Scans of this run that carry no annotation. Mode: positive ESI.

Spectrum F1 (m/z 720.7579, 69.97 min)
data = [
    (95.085, 3),
    (97.101, 3),
    (109.101, 4),
    (111.117, 3),
    (123.117, 3),
    (184.073, 100),
    (553.602, 3)
]

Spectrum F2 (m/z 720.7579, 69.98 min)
data = [
    (184.198, 6),
    (423.665, 4),
    (507.804, 4),
    (563.691, 4),
    (579.780, 4),
    (667.911, 4),
    (686.023, 25),
    (701.866, 7),
    (703.124, 42),
    (703.957, 100)
]

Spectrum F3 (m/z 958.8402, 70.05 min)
data = [
    (635.734, 15),
    (637.861, 49),
    (659.797, 18),
    (689.827, 14),
    (899.223, 14),
    (923.334, 15),
    (924.128, 44),
    (940.317, 45),
    (941.204, 100),
    (942.120, 71)
]

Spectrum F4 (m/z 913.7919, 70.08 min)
data = [
    (565.782, 12),
    (566.779, 15),
    (631.800, 11),
    (659.802, 14),
    (660.846, 9),
    (772.930, 10),
    (854.188, 12),
    (895.309, 43),
    (896.149, 100),
    (897.112, 43)
]

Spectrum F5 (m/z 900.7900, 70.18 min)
data = [
    (576.743, 10),
    (577.759, 8),
    (599.762, 10),
    (600.773, 29),
    (601.767, 34),
    (602.764, 37),
    (603.766, 29),
    (866.033, 7),
    (883.141, 39),
    (884.069, 100)
]

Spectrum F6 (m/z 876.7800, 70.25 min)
data = [
    (575.671, 20),
    (576.696, 32),
    (577.697, 42),
    (578.710, 40),
    (579.719, 20),
    (597.762, 16),
    (603.737, 25),
    (604.724, 23),
    (605.742, 20),
    (860.016, 100)
]

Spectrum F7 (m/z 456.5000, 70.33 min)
data = [
    (162.980, 6),
    (223.208, 7),
    (300.326, 25),
    (301.329, 100),
    (302.333, 87),
    (312.219, 6),
    (340.382, 14),
    (348.750, 6),
    (426.285, 6),
    (440.911, 6)
]

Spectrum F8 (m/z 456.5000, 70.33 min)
data = [
    (303.821, 54),
    (312.687, 26),
    (329.705, 13),
    (339.696, 26),
    (397.200, 17),
    (398.415, 14),
    (409.903, 33),
    (411.651, 15),
    (413.871, 14),
    (438.497, 100)
]

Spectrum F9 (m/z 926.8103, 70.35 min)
data = [
    (579.776, 49),
    (601.759, 37),
    (602.756, 69),
    (603.773, 45),
    (627.773, 35),
    (628.784, 38),
    (629.766, 28),
    (908.320, 28),
    (909.105, 100),
    (910.080, 100)
]

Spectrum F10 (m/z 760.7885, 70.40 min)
data = [
    (125.000, 2),
    (184.073, 100),
    (185.077, 13)
]

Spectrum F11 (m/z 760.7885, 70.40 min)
data = [
    (184.157, 100),
    (185.145, 23),
    (620.867, 5),
    (701.966, 11),
    (704.051, 6),
    (726.052, 8),
    (727.044, 11),
    (743.262, 7),
    (744.072, 63),
    (744.999, 91)
]

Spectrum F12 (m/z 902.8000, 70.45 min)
data = [
    (597.692, 22),
    (602.790, 18),
    (603.732, 23),
    (604.723, 19),
    (605.748, 16),
    (621.706, 40),
    (623.730, 47),
    (649.752, 18),
    (885.133, 16),
    (886.049, 100)
]

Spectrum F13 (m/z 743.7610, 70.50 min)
data = [
    (267.320, 7),
    (295.349, 6),
    (309.376, 8),
    (379.417, 9),
    (435.529, 6),
    (575.822, 6),
    (659.810, 8),
    (685.921, 6),
    (707.978, 8),
    (725.961, 100)
]

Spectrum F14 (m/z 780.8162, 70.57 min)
data = [
    (391.462, 26),
    (639.828, 15),
    (716.071, 21),
    (718.015, 16),
    (721.085, 18),
    (721.766, 43),
    (745.948, 69),
    (762.109, 30),
    (762.947, 100),
    (763.950, 54)
]

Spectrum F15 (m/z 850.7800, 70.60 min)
data = [
    (549.752, 31),
    (550.733, 99),
    (551.724, 100),
    (576.726, 25),
    (577.774, 33),
    (578.770, 26),
    (579.775, 30),
    (604.789, 27),
    (605.752, 38),
    (834.030, 43)
]

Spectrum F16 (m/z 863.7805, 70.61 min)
data = [
    (525.657, 44),
    (563.796, 38),
    (564.740, 36),
    (565.826, 40),
    (577.753, 34),
    (590.794, 35),
    (591.860, 48),
    (592.758, 44),
    (846.102, 49),
    (847.124, 100)
]

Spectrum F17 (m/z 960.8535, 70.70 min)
data = [
    (529.700, 11),
    (637.854, 8),
    (676.998, 6),
    (898.205, 6),
    (903.394, 6),
    (925.107, 19),
    (926.111, 41),
    (942.340, 8),
    (943.211, 24),
    (944.148, 100)
]

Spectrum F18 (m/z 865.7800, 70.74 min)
data = [
    (550.726, 16),
    (566.675, 14),
    (577.834, 7),
    (592.812, 8),
    (614.706, 10),
    (810.017, 100),
    (830.442, 9),
    (847.457, 12),
    (848.157, 27),
    (848.984, 11)
]

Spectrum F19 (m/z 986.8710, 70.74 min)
data = [
    (713.923, 10),
    (911.100, 9),
    (926.293, 19),
    (929.118, 31),
    (940.144, 9),
    (951.169, 11),
    (952.195, 25),
    (968.298, 76),
    (969.218, 100),
    (970.143, 66)
]

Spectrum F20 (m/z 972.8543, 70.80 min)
data = [
    (576.739, 13),
    (604.812, 11),
    (899.070, 13),
    (913.889, 12),
    (915.084, 17),
    (921.222, 16),
    (939.282, 49),
    (955.162, 57),
    (956.184, 100),
    (957.181, 59)
]

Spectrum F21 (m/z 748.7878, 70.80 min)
data = [
    (97.101, 3),
    (109.101, 5),
    (111.117, 2),
    (123.117, 5),
    (184.073, 100),
    (185.077, 6),
    (191.177, 2),
    (443.148, 2),
    (649.712, 2),
    (674.763, 9)
]

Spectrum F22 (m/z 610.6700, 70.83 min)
data = [
    (591.978, 100),
    (592.940, 9)
]

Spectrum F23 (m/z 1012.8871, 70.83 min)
data = [
    (730.877, 13),
    (871.687, 12),
    (915.174, 12),
    (941.340, 12),
    (953.430, 11),
    (955.304, 11),
    (968.279, 9),
    (970.146, 11),
    (995.261, 100),
    (996.158, 40)
]

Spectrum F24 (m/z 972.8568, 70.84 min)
data = [
    (575.710, 24),
    (601.755, 25),
    (683.096, 20),
    (886.070, 19),
    (913.149, 20),
    (937.045, 24),
    (938.143, 69),
    (954.373, 80),
    (955.347, 67),
    (956.164, 100)
]

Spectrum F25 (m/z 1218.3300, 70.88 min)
data = [
    (296.330, 2),
    (591.662, 2),
    (608.669, 52),
    (609.673, 100),
    (610.677, 49)
]

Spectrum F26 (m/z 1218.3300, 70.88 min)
data = [
    (608.976, 53),
    (609.933, 100),
    (610.884, 46),
    (611.665, 2)
]

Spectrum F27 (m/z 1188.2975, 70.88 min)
data = [
    (268.300, 3),
    (296.331, 16),
    (324.362, 7),
    (352.394, 14),
    (562.629, 6),
    (580.639, 97),
    (590.659, 7),
    (608.670, 100)
]

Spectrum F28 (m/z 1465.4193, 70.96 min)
data = [
    (589.665, 39),
    (858.266, 33),
    (859.178, 84),
    (865.199, 59),
    (875.888, 34),
    (877.916, 100),
    (893.120, 34),
    (1407.523, 45),
    (1408.961, 46),
    (1439.729, 37)
]

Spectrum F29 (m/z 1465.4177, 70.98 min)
data = [
    (733.891, 28),
    (863.730, 100),
    (1029.008, 30),
    (1052.917, 26),
    (1274.249, 37),
    (1389.416, 51),
    (1405.769, 40),
    (1438.665, 51),
    (1447.594, 56),
    (1449.069, 36)
]

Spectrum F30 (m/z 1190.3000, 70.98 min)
data = [
    (302.756, 3),
    (509.458, 3),
    (580.638, 49),
    (581.641, 97),
    (582.646, 40),
    (608.669, 41),
    (609.673, 100),
    (610.677, 53),
    (976.079, 3),
    (1170.162, 3)
]

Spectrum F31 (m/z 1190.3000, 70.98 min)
data = [
    (580.871, 48),
    (581.873, 88),
    (582.866, 44),
    (608.932, 45),
    (609.919, 100),
    (610.910, 50),
    (611.858, 2)
]

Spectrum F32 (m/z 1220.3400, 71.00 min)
data = [
    (608.669, 17),
    (609.673, 67),
    (610.676, 100),
    (611.680, 62),
    (612.682, 17)
]

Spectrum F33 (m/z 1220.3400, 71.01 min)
data = [
    (608.916, 18),
    (609.951, 65),
    (610.949, 100),
    (611.924, 68),
    (612.909, 19)
]

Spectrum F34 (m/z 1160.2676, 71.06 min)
data = [
    (296.331, 37),
    (297.334, 12),
    (352.392, 11),
    (534.595, 6),
    (552.607, 99),
    (553.610, 96),
    (590.658, 6),
    (591.659, 7),
    (608.669, 97),
    (609.673, 100)
]

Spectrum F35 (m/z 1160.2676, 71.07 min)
data = [
    (552.785, 80),
    (553.790, 70),
    (580.854, 4),
    (581.868, 4),
    (608.897, 88),
    (609.854, 100),
    (610.865, 3)
]

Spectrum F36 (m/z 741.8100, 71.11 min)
data = [
    (132.138, 16),
    (133.142, 4),
    (608.667, 5),
    (609.672, 34),
    (610.676, 100)
]

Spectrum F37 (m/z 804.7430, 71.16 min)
data = [
    (109.102, 7),
    (184.073, 100),
    (267.182, 6),
    (267.268, 94),
    (269.059, 6),
    (288.848, 6),
    (444.429, 6),
    (520.580, 7),
    (672.521, 6),
    (786.850, 10)
]

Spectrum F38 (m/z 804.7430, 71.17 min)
data = [
    (184.207, 15),
    (520.714, 24),
    (533.530, 10),
    (538.832, 45),
    (547.746, 36),
    (610.922, 16),
    (680.976, 9),
    (746.997, 15),
    (786.968, 100),
    (788.073, 19)
]

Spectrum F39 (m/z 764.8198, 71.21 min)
data = [
    (508.726, 10),
    (535.810, 8),
    (536.753, 23),
    (564.743, 9),
    (608.996, 9),
    (690.016, 9),
    (712.026, 10),
    (730.015, 48),
    (747.004, 38),
    (747.995, 100)
]

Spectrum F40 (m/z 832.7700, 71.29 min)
data = [
    (184.174, 13),
    (355.158, 12),
    (561.805, 52),
    (566.910, 15),
    (573.901, 12),
    (575.754, 17),
    (773.185, 11),
    (775.062, 11),
    (815.104, 100),
    (816.033, 66)
]

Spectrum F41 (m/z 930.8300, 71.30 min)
data = [
    (604.735, 29),
    (605.756, 61),
    (606.735, 71),
    (607.744, 34),
    (625.724, 46),
    (630.818, 27),
    (631.841, 22),
    (649.713, 68),
    (913.138, 42),
    (914.076, 100)
]

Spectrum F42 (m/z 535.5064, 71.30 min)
data = [
    (155.114, 27),
    (475.566, 24),
    (517.696, 100),
    (518.452, 33)
]

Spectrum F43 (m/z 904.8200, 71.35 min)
data = [
    (576.740, 2),
    (577.794, 3),
    (579.848, 3),
    (580.814, 3),
    (603.763, 30),
    (604.771, 94),
    (605.735, 100),
    (606.660, 3),
    (887.076, 4),
    (888.078, 35)
]

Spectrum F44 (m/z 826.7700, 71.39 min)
data = [
    (523.676, 4),
    (524.698, 9),
    (525.721, 10),
    (551.757, 25),
    (552.728, 83),
    (553.724, 100),
    (554.572, 3),
    (579.851, 2),
    (580.843, 7),
    (581.744, 11)
]

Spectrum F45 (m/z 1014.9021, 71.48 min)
data = [
    (470.241, 12),
    (648.825, 15),
    (912.486, 11),
    (936.964, 18),
    (952.490, 10),
    (958.057, 16),
    (969.422, 12),
    (997.200, 100),
    (998.318, 39),
    (1009.116, 15)
]

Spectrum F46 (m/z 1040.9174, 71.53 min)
data = [
    (463.920, 13),
    (577.758, 25),
    (758.867, 19),
    (770.894, 11),
    (951.549, 10),
    (980.988, 18),
    (1005.416, 11),
    (1022.576, 36),
    (1023.373, 100),
    (1024.427, 34)
]

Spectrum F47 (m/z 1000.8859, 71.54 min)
data = [
    (577.875, 34),
    (674.054, 19),
    (729.019, 17),
    (762.152, 18),
    (900.181, 16),
    (942.102, 30),
    (946.292, 23),
    (965.915, 18),
    (984.176, 100),
    (986.121, 22)
]

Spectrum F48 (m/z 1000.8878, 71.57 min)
data = [
    (577.676, 34),
    (603.833, 27),
    (761.138, 28),
    (941.239, 60),
    (943.462, 36),
    (955.469, 27),
    (982.664, 71),
    (983.426, 100),
    (984.306, 85),
    (988.931, 47)
]

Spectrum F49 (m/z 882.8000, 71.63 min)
data = [
    (577.798, 8),
    (597.703, 17),
    (598.695, 12),
    (599.707, 100),
    (600.701, 47),
    (601.681, 7),
    (625.730, 66),
    (626.730, 30),
    (627.745, 10),
    (866.101, 9)
]

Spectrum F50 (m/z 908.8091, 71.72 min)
data = [
    (599.738, 11),
    (600.733, 19),
    (623.695, 12),
    (624.696, 31),
    (625.719, 52),
    (626.744, 100),
    (627.738, 31),
    (628.794, 17),
    (652.744, 27),
    (892.000, 12)
]

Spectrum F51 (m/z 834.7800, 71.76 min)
data = [
    (151.191, 20),
    (159.046, 18),
    (184.073, 100),
    (228.994, 18),
    (320.379, 20),
    (566.617, 48),
    (594.660, 21),
    (671.096, 18),
    (694.596, 22),
    (789.817, 19)
]

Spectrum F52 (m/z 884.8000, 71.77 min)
data = [
    (184.073, 100),
    (238.759, 3),
    (247.789, 4),
    (264.267, 13),
    (434.652, 4),
    (866.896, 5),
    (871.752, 4),
    (884.787, 27)
]

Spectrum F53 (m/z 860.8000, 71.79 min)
data = [
    (96.013, 17),
    (121.101, 20),
    (160.924, 18),
    (184.073, 100),
    (185.875, 21),
    (237.865, 18),
    (286.148, 18),
    (562.673, 18),
    (572.152, 17),
    (759.900, 16)
]

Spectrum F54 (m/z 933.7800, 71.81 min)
data = [
    (599.774, 30),
    (625.754, 35),
    (627.779, 33),
    (649.755, 48),
    (651.806, 100),
    (652.794, 13),
    (653.787, 15),
    (677.806, 38),
    (916.145, 31),
    (917.127, 16)
]

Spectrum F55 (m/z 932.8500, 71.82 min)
data = [
    (607.707, 16),
    (627.718, 18),
    (630.762, 22),
    (631.754, 36),
    (632.723, 33),
    (633.748, 21),
    (649.696, 26),
    (651.721, 48),
    (915.082, 38),
    (916.074, 100)
]

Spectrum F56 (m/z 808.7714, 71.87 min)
data = [
    (523.714, 6),
    (535.839, 6),
    (537.594, 7),
    (563.860, 9),
    (749.769, 16),
    (752.977, 5),
    (773.057, 12),
    (774.097, 11),
    (791.029, 100),
    (792.028, 28)
]

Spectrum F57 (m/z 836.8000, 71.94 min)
data = [
    (133.079, 38),
    (184.074, 100),
    (279.789, 41),
    (373.857, 49),
    (479.951, 41),
    (575.505, 38),
    (611.542, 45),
    (655.523, 41),
    (676.346, 42),
    (807.351, 38)
]

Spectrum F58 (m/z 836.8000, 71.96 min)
data = [
    (535.729, 45),
    (537.822, 53),
    (551.916, 31),
    (562.740, 22),
    (563.856, 68),
    (564.871, 25),
    (777.890, 52),
    (802.194, 21),
    (819.022, 82),
    (820.038, 100)
]

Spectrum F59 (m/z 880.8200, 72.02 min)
data = [
    (552.729, 21),
    (553.730, 24),
    (577.746, 22),
    (578.754, 84),
    (579.749, 100),
    (580.757, 73),
    (581.765, 77),
    (606.769, 70),
    (607.785, 93),
    (864.070, 22)
]

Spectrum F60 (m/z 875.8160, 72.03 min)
data = [
    (575.754, 35),
    (576.791, 36),
    (578.717, 17),
    (590.898, 17),
    (604.747, 38),
    (690.921, 56),
    (834.063, 25),
    (857.057, 16),
    (858.118, 100),
    (859.016, 62)
]

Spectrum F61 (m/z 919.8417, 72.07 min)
data = [
    (604.757, 23),
    (605.796, 19),
    (617.848, 23),
    (618.801, 23),
    (619.823, 22),
    (620.838, 32),
    (864.006, 100),
    (901.304, 17),
    (902.180, 35),
    (903.169, 60)
]

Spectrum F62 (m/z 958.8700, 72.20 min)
data = [
    (604.719, 30),
    (630.781, 37),
    (631.755, 33),
    (632.800, 32),
    (633.789, 20),
    (657.815, 32),
    (658.815, 100),
    (659.796, 65),
    (941.134, 67),
    (942.120, 88)
]

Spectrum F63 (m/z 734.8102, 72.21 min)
data = [
    (184.136, 4),
    (716.803, 11),
    (717.886, 100),
    (718.544, 2)
]

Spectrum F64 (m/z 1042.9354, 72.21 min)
data = [
    (577.887, 9),
    (759.449, 10),
    (791.709, 11),
    (813.321, 9),
    (819.981, 8),
    (980.364, 9),
    (985.362, 12),
    (1024.672, 16),
    (1025.310, 100),
    (1026.300, 21)
]

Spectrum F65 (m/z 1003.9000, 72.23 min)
data = [
    (395.359, 10),
    (486.553, 11),
    (541.635, 10),
    (822.825, 9),
    (948.088, 100),
    (959.271, 10),
    (969.382, 21),
    (974.439, 10),
    (986.141, 93),
    (987.246, 25)
]

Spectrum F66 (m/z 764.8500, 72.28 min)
data = [
    (506.566, 12),
    (507.569, 27),
    (508.572, 6),
    (511.564, 2),
    (534.598, 6),
    (535.601, 14),
    (536.605, 3),
    (745.836, 19),
    (746.840, 6),
    (764.850, 100)
]

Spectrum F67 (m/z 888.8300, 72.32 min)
data = [
    (565.815, 8),
    (603.772, 69),
    (604.793, 100),
    (605.782, 63),
    (606.781, 52),
    (631.884, 9),
    (632.844, 18),
    (870.052, 11),
    (871.145, 50),
    (872.096, 47)
]

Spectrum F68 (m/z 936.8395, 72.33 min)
data = [
    (625.738, 23),
    (626.720, 13),
    (627.753, 48),
    (628.745, 23),
    (651.769, 79),
    (652.792, 37),
    (653.776, 100),
    (654.790, 45),
    (655.843, 9),
    (679.805, 25)
]

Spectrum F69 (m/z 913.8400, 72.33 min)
data = [
    (555.682, 11),
    (573.727, 9),
    (603.735, 7),
    (605.756, 8),
    (629.766, 100),
    (631.765, 23),
    (657.795, 25),
    (895.379, 7),
    (896.140, 43),
    (897.075, 36)
]

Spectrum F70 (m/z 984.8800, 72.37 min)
data = [
    (604.784, 14),
    (632.806, 11),
    (656.823, 11),
    (657.800, 10),
    (658.849, 10),
    (683.881, 15),
    (684.857, 40),
    (685.853, 24),
    (967.155, 100),
    (968.157, 85)
]

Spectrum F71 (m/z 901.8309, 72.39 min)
data = [
    (95.086, 3),
    (109.101, 5),
    (111.116, 5),
    (117.124, 4),
    (184.073, 100),
    (185.077, 11),
    (274.183, 4),
    (695.427, 3),
    (703.735, 3),
    (770.682, 3)
]

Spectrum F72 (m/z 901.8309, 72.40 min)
data = [
    (591.935, 16),
    (603.800, 20),
    (604.759, 36),
    (617.876, 18),
    (619.889, 23),
    (844.109, 20),
    (857.324, 17),
    (883.573, 77),
    (884.257, 100),
    (885.122, 57)
]

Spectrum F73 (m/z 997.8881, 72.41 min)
data = [
    (714.910, 9),
    (746.090, 12),
    (938.252, 8),
    (940.208, 8),
    (942.255, 9),
    (952.334, 13),
    (962.288, 12),
    (979.250, 16),
    (980.257, 100),
    (981.192, 36)
]

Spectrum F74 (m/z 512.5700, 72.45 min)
data = [
    (231.852, 2),
    (335.129, 2),
    (339.379, 3),
    (356.388, 16),
    (357.392, 94),
    (358.395, 100),
    (461.210, 2)
]

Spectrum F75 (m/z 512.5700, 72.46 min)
data = [
    (359.234, 100),
    (455.460, 2),
    (494.517, 9)
]

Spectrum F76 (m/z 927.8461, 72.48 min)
data = [
    (603.844, 15),
    (604.824, 9),
    (645.895, 19),
    (868.100, 10),
    (870.283, 10),
    (882.198, 20),
    (892.187, 13),
    (909.324, 27),
    (910.211, 100),
    (911.182, 37)
]

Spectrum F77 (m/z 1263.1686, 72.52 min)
data = [
    (589.714, 52),
    (703.017, 100),
    (716.852, 92),
    (796.810, 48),
    (806.887, 46),
    (1009.612, 100),
    (1123.366, 61),
    (1206.712, 54),
    (1231.385, 66),
    (1245.708, 78)
]

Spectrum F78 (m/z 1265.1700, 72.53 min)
data = [
    (636.621, 33),
    (638.793, 32),
    (652.724, 100),
    (660.940, 32),
    (678.770, 86),
    (1205.398, 61),
    (1220.930, 46),
    (1229.562, 95),
    (1247.504, 76),
    (1248.631, 67)
]

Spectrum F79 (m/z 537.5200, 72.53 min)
data = [
    (127.113, 10),
    (155.105, 24),
    (280.758, 15),
    (504.218, 34),
    (518.788, 10),
    (520.171, 100),
    (521.345, 5)
]

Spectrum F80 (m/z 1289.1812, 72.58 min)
data = [
    (455.061, 30),
    (587.752, 27),
    (652.536, 100),
    (682.956, 30),
    (740.859, 28),
    (1150.411, 33),
    (1158.131, 36),
    (1231.831, 73),
    (1255.334, 31),
    (1271.701, 83)
]

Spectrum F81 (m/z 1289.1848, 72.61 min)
data = [
    (652.763, 57),
    (678.748, 30),
    (680.707, 100),
    (740.506, 64),
    (820.545, 35),
    (1009.245, 29),
    (1145.500, 42),
    (1179.401, 34),
    (1258.146, 28),
    (1273.548, 40)
]

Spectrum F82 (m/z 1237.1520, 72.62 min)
data = [
    (868.900, 20),
    (930.251, 27),
    (1176.307, 37),
    (1177.111, 21),
    (1178.511, 29),
    (1193.849, 18),
    (1195.663, 27),
    (1201.906, 29),
    (1218.423, 18),
    (1219.569, 100)
]

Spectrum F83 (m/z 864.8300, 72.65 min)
data = [
    (537.782, 49),
    (563.831, 77),
    (564.854, 65),
    (565.703, 68),
    (577.818, 29),
    (589.904, 27),
    (590.903, 67),
    (591.857, 89),
    (847.229, 56),
    (848.086, 100)
]

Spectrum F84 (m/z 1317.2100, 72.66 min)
data = [
    (653.935, 55),
    (714.685, 100),
    (960.146, 56),
    (1000.536, 54),
    (1048.451, 44),
    (1182.387, 59),
    (1205.681, 61),
    (1256.992, 45),
    (1278.491, 48),
    (1284.830, 74)
]

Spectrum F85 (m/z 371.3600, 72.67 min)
data = [
    (135.163, 100),
    (147.195, 47),
    (202.231, 64),
    (300.261, 56),
    (329.270, 74),
    (352.914, 50)
]

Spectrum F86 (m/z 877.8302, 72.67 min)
data = [
    (576.749, 14),
    (577.785, 72),
    (578.847, 100),
    (589.790, 14),
    (604.806, 58),
    (606.836, 21),
    (843.134, 18),
    (859.625, 16),
    (860.298, 33),
    (861.141, 53)
]

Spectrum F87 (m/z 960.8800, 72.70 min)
data = [
    (603.761, 18),
    (604.744, 48),
    (605.734, 29),
    (632.772, 31),
    (633.775, 25),
    (659.816, 35),
    (660.823, 100),
    (661.808, 70),
    (943.119, 26),
    (944.112, 58)
]

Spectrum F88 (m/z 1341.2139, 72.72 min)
data = [
    (706.992, 100),
    (739.021, 74),
    (765.953, 51),
    (780.939, 75),
    (782.066, 76),
    (791.306, 56),
    (904.306, 55),
    (941.362, 56),
    (1324.830, 56),
    (1325.733, 64)
]

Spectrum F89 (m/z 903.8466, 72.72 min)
data = [
    (602.959, 8),
    (603.778, 56),
    (604.804, 100),
    (619.955, 9),
    (843.363, 14),
    (868.298, 11),
    (869.157, 13),
    (885.271, 28),
    (886.210, 64),
    (887.140, 73)
]

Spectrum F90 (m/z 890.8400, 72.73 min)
data = [
    (565.787, 14),
    (590.808, 18),
    (591.801, 30),
    (605.687, 19),
    (606.905, 27),
    (608.845, 16),
    (633.767, 17),
    (634.807, 13),
    (872.954, 34),
    (874.089, 100)
]

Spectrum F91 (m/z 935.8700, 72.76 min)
data = [
    (606.726, 60),
    (607.748, 71),
    (608.749, 57),
    (633.777, 72),
    (634.797, 98),
    (635.786, 100),
    (636.772, 63),
    (661.824, 47),
    (662.790, 45),
    (919.119, 67)
]

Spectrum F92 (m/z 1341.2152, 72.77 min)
data = [
    (639.704, 30),
    (737.016, 46),
    (738.027, 93),
    (738.962, 100),
    (755.046, 39),
    (764.224, 33),
    (765.035, 98),
    (765.976, 49),
    (1274.685, 34),
    (1323.756, 71)
]

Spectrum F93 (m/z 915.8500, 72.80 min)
data = [
    (563.739, 15),
    (564.714, 28),
    (605.698, 14),
    (616.756, 14),
    (631.715, 27),
    (633.754, 23),
    (659.798, 28),
    (897.295, 9),
    (898.180, 27),
    (899.077, 100)
]

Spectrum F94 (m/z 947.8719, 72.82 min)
data = [
    (592.826, 34),
    (620.790, 36),
    (645.794, 23),
    (646.885, 40),
    (647.880, 41),
    (648.842, 100),
    (659.952, 25),
    (660.918, 33),
    (930.236, 43),
    (931.239, 73)
]

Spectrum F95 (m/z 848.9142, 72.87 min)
data = [
    (549.563, 27),
    (575.681, 15),
    (577.828, 20),
    (603.713, 6),
    (663.858, 6),
    (796.163, 12),
    (814.119, 39),
    (830.483, 5),
    (831.257, 44),
    (832.097, 100)
]

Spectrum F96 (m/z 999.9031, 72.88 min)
data = [
    (675.922, 13),
    (676.918, 11),
    (941.320, 11),
    (953.376, 25),
    (964.340, 18),
    (965.224, 15),
    (981.316, 15),
    (982.286, 100),
    (983.239, 62),
    (983.981, 23)
]

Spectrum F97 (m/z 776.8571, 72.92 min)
data = [
    (184.187, 3),
    (758.116, 3),
    (759.069, 27),
    (760.034, 100),
    (760.709, 2)
]

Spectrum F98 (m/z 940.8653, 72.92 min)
data = [
    (589.749, 34),
    (615.785, 8),
    (641.803, 14),
    (655.804, 9),
    (657.833, 9),
    (683.878, 5),
    (882.243, 4),
    (922.255, 9),
    (923.485, 25),
    (924.136, 100)
]

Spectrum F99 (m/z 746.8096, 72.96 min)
data = [
    (95.086, 3),
    (97.101, 2),
    (109.101, 3),
    (123.117, 3),
    (184.073, 100),
    (340.357, 4),
    (564.645, 3),
    (605.548, 5),
    (746.810, 47)
]

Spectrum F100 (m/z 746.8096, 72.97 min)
data = [
    (184.148, 40),
    (564.920, 42),
    (604.926, 4),
    (605.770, 100),
    (689.063, 5),
    (705.044, 4),
    (710.993, 7),
    (712.011, 12),
    (728.983, 64),
    (730.056, 84)
]

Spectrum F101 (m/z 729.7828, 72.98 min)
data = [
    (390.427, 17),
    (391.449, 16),
    (533.841, 7),
    (547.724, 7),
    (561.839, 9),
    (631.818, 8),
    (659.860, 9),
    (673.996, 8),
    (711.953, 100),
    (712.873, 7)
]

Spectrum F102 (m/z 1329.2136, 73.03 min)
data = [
    (467.983, 22),
    (693.057, 18),
    (694.035, 29),
    (726.153, 21),
    (769.964, 19),
    (1270.461, 22),
    (1271.936, 27),
    (1301.668, 25),
    (1311.968, 61),
    (1312.705, 100)
]

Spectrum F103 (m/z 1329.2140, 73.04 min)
data = [
    (585.638, 19),
    (636.860, 51),
    (638.079, 19),
    (692.971, 100),
    (694.035, 58),
    (723.911, 33),
    (724.928, 30),
    (766.823, 23),
    (1311.581, 92),
    (1312.748, 33)
]

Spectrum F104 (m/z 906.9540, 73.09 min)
data = [
    (577.793, 13),
    (605.708, 100),
    (606.810, 12),
    (607.786, 56),
    (633.924, 27),
    (635.759, 34),
    (661.762, 13),
    (663.922, 16),
    (889.133, 22),
    (890.052, 16)
]

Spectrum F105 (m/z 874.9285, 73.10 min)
data = [
    (575.732, 100),
    (577.762, 33),
    (601.764, 24),
    (603.792, 51),
    (618.821, 9),
    (638.983, 9),
    (689.897, 9),
    (840.175, 88),
    (857.392, 34),
    (858.208, 52)
]

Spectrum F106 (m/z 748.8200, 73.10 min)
data = [
    (184.073, 100),
    (244.263, 18),
    (268.300, 14),
    (272.295, 57),
    (282.316, 9),
    (296.331, 21),
    (300.326, 57),
    (356.388, 25),
    (730.818, 12),
    (748.827, 62)
]

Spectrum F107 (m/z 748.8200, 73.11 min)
data = [
    (184.093, 33),
    (426.682, 18),
    (607.768, 14),
    (688.067, 8),
    (688.976, 7),
    (689.767, 4),
    (703.059, 4),
    (706.832, 4),
    (730.904, 100),
    (731.994, 93)
]

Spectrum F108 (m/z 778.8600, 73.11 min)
data = [
    (97.101, 9),
    (171.113, 10),
    (184.073, 100),
    (185.078, 10),
    (203.139, 7),
    (356.389, 19),
    (370.370, 9),
    (371.369, 8),
    (372.379, 7),
    (638.701, 6)
]

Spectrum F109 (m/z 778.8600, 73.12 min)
data = [
    (184.237, 3),
    (718.809, 3),
    (743.932, 11),
    (760.291, 7),
    (761.207, 31),
    (762.063, 100),
    (762.999, 2)
]

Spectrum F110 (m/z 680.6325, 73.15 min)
data = [
    (369.442, 100),
    (370.417, 7),
    (492.813, 48),
    (520.793, 15),
    (590.850, 40),
    (620.794, 9),
    (622.676, 7),
    (662.112, 27),
    (663.077, 53),
    (664.075, 19)
]

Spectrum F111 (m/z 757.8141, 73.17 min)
data = [
    (491.672, 8),
    (505.665, 11),
    (547.821, 8),
    (589.853, 10),
    (603.849, 10),
    (631.864, 9),
    (645.986, 9),
    (660.008, 8),
    (687.899, 11),
    (739.987, 100)
]

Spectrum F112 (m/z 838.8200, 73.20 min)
data = [
    (537.559, 10),
    (551.614, 25),
    (565.714, 32),
    (579.510, 10),
    (761.775, 27),
    (779.724, 10),
    (782.942, 21),
    (791.683, 49),
    (821.062, 100),
    (821.938, 17)
]

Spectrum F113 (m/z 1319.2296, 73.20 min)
data = [
    (718.126, 28),
    (760.008, 31),
    (1208.698, 25),
    (1232.789, 31),
    (1244.645, 24),
    (1246.793, 28),
    (1274.610, 23),
    (1284.736, 24),
    (1301.780, 33),
    (1302.808, 100)
]

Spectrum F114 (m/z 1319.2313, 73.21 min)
data = [
    (605.766, 25),
    (736.836, 27),
    (742.731, 25),
    (938.386, 30),
    (1259.634, 30),
    (1273.690, 28),
    (1283.612, 72),
    (1284.668, 29),
    (1301.700, 100),
    (1302.548, 32)
]

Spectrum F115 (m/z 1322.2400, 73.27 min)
data = [
    (563.277, 39),
    (734.954, 59),
    (737.134, 49),
    (737.959, 71),
    (1025.751, 38),
    (1060.189, 37),
    (1067.746, 77),
    (1126.796, 61),
    (1195.217, 77),
    (1214.345, 100)
]

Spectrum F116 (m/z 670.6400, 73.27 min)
data = [
    (371.437, 100),
    (429.220, 9),
    (457.434, 5),
    (483.462, 6),
    (553.815, 39),
    (554.887, 9),
    (586.900, 7),
    (610.603, 10),
    (652.605, 30),
    (653.840, 15)
]

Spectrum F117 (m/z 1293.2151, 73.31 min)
data = [
    (716.799, 31),
    (984.481, 28),
    (1042.102, 100),
    (1043.187, 73),
    (1082.096, 27),
    (1096.061, 27),
    (1159.632, 31),
    (1276.014, 63),
    (1276.739, 81),
    (1278.482, 27)
]

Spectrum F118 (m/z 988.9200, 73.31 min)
data = [
    (603.731, 28),
    (604.749, 48),
    (605.740, 19),
    (632.772, 13),
    (660.823, 16),
    (687.864, 36),
    (688.840, 100),
    (689.828, 50),
    (971.107, 37),
    (972.153, 28)
]

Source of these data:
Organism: Homo sapiens
Instrument: LTQ Orbitrap Velos
Material: primary human airway epithelial cells
Time: 0 h
Method: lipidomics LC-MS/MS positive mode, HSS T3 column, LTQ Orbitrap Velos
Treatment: mock infection
Dataset: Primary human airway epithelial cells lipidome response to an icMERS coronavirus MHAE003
